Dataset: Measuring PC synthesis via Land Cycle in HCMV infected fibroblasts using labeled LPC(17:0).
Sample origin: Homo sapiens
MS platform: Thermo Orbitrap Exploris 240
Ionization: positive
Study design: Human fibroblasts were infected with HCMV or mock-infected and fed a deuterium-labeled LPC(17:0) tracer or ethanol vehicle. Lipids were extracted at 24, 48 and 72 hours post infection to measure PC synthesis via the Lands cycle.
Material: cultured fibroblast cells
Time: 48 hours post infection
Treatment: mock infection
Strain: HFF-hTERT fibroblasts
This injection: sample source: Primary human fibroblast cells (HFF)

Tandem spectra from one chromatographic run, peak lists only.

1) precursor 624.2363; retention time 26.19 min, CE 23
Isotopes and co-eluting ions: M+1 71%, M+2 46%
75.0478   5498
239.0945   10000
354.9168   7148
387.2593   7305
603.3818   7778

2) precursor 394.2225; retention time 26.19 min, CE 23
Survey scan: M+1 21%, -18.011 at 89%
64.9748   9532
105.9436   10000
114.0254   9172
147.8287   8366
330.2791   9410
344.4235   8913

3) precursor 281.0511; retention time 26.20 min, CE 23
51.2271   5400
67.6101   4670
75.1005   5122
101.2004   5352
110.6435   5342
115.7426   5601
139.4590   4629
150.6409   5391
160.0049   4688
172.7167   4836
186.3247   4517
204.2830   4607
281.0525   10000

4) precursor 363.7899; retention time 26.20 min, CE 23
55.1007   8159
59.6348   7006
62.3832   7452
62.5765   6676
71.8304   7030
80.5903   7287
86.5509   7694
199.9489   10000
200.2872   8072
200.9045   7369

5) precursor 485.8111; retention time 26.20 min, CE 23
59.1148   9980
66.0623   7876
76.4795   10000
86.1774   8325
117.3804   8252
126.5694   9546
158.6422   9028
233.5404   8511
294.7695   8804

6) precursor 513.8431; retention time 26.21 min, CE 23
68.0238   8936
80.9121   9585
137.0215   9526
322.0852   10000
386.7425   9531

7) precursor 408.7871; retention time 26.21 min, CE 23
55.0491   7750
67.9184   7827
80.0012   9148
203.0710   8571
237.2930   10000
393.0918   8260

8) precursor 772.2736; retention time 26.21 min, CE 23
92.8979   9023
143.8698   8853
270.2535   7949
385.2721   10000
431.2027   8022
508.9981   8047

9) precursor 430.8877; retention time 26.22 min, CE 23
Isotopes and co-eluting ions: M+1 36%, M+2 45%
68.9015   3013
73.0470   2776
202.0654   4670
360.0276   3667
361.0269   10000

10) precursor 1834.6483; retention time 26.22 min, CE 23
150.1814   6641
205.4627   7222
221.3937   7466
400.5754   10000
541.7189   8076
685.1017   7568
943.0483   7583
1174.5249   9062

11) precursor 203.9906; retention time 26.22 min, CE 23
94.9752   1066
139.9408   965
148.9113   878
203.9905   10000

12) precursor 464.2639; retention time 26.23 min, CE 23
55.0686   5552
114.9756   6001
172.9966   5371
202.0657   10000
282.0998   8237
361.9048   6089

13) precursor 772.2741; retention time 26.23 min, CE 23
94.4137   10000
95.0274   9282
100.4127   9072
136.5648   9556
194.3829   8223
223.7094   8931
466.6661   8193
487.6064   9536

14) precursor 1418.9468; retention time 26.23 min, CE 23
164.9093   8169
325.1748   7456
544.7985   6963
824.5818   8647
843.6259   10000
1007.4211   7153
1399.6642   7949

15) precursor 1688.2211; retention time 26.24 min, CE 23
165.3935   8384
181.7541   10000
195.3592   7842
205.0002   7749
580.3039   8481
628.5726   8252
924.4504   8203
954.5957   7617
1008.6297   7935
1436.2323   9194

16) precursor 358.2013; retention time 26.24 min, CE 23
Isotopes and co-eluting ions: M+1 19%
163.0156   9425
199.0473   10000

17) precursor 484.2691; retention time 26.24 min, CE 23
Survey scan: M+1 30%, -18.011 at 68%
133.0860   3491
150.0965   2664
201.7703   2788
202.0654   5166
338.3292   2764
355.7761   2969
484.2746   10000

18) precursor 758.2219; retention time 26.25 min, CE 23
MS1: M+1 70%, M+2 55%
79.9915   418
84.0474   325
104.0658   452
130.8768   423
149.0449   1006
167.0557   1083
221.0849   1472
225.0429   803
239.0948   2292
281.0506   2771
295.1031   984
299.0614   10000
341.0188   1135
355.0695   4399
355.0923   421
359.0287   3806
389.8408   406
393.3857   398
415.0362   4307
429.0887   6592
475.0034   490
503.1074   5044
602.5299   418
628.4022   375
660.2828   356
712.4927   422
758.2234   471

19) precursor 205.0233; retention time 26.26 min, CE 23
78.0731   836
88.9783   847
107.0186   1029
205.0230   10000

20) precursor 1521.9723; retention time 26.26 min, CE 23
201.3504   2078
212.0882   1637
232.7133   1517
252.8853   1648
810.9080   1842
870.6385   1715
882.0888   1749
1095.1350   1818
1228.4453   1794
1521.9652   10000

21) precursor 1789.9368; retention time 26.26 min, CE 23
202.0888   10000
276.8003   7134
584.8688   4998
623.7187   4944
679.3476   5566
721.3610   4941
954.7389   6021
1161.5455   6279

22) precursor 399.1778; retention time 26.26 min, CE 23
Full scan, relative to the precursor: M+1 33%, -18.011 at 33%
71.8792   197
106.0172   198
156.0060   180
306.2501   196
328.3524   230
399.1775   10000

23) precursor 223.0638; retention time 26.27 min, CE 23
52.9663   870
113.0091   1161
214.9149   966
223.0640   10000

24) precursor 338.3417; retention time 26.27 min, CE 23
59.6493   2495
76.6817   2788
84.5695   2725
106.5170   2874
120.5379   2576
185.9924   2744
196.0996   2571
338.3418   10000

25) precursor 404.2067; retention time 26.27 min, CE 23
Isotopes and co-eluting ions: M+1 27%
180.8249   5239
202.0887   10000
203.0681   5156
214.2585   5469

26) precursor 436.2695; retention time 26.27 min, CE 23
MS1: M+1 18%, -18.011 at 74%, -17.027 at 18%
105.9807   8218
216.7959   8896
271.2964   10000
375.8256   9551
381.9905   8481

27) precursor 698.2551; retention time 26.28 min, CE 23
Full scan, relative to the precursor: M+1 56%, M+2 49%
107.0785   3330
108.8701   3687
162.1887   3643
221.0843   6362
239.0957   9795
295.1030   8262
305.2117   3601
369.1219   10000
566.7725   3406
634.8174   3513

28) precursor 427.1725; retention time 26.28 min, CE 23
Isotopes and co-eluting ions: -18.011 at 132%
55.9053   1260
56.9504   1315
308.7820   1422
315.0128   1368
362.0753   1459
394.4626   1385
398.2192   1324
427.1723   10000

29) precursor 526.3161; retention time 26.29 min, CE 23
201.7757   9277
244.8035   7876
443.7996   8032
481.7928   8906
502.9516   9248
522.9984   10000

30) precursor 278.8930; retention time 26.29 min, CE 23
80.9478   10000
83.0941   6047
271.0143   6280
